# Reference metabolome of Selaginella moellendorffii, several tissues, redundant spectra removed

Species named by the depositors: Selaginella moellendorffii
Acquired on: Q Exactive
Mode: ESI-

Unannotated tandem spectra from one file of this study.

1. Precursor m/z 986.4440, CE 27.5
118.0661(87)
187.1239(196)
200.1080(55)
245.1059(45)
432.2291(999)

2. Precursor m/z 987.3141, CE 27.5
108.0215(42)
123.0451(64)
152.0115(116)
167.0348(999)
181.0508(63)
209.0455(59)
377.1242(88)
539.1772(491)

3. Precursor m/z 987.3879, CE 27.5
148.0401(160)
161.0480(368)
175.0510(503)
202.0877(85)
203.0460(163)
216.0665(79)
232.0849(107)
233.0928(386)
244.0981(729)
245.0948(90)
287.1047(91)
305.1137(74)
351.1089(142)
468.1778(330)
605.2621(244)
635.2724(999)
636.2791(88)
637.2795(157)

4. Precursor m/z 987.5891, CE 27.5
195.1388(88)
277.2177(42)
293.2117(100)
311.2228(999)

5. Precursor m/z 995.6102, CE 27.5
279.2328(999)
476.2781(472)

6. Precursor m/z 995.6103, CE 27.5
78.9591(58)
196.0380(108)
279.2329(999)
476.2785(647)

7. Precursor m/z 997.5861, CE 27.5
152.9955(112)
255.2328(999)
483.2730(506)

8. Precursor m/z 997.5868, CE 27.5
152.9955(43)
255.2329(999)
483.2716(543)

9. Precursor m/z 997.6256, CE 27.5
78.9589(88)
140.0118(73)
196.0390(131)
305.2487(999)
502.2939(863)
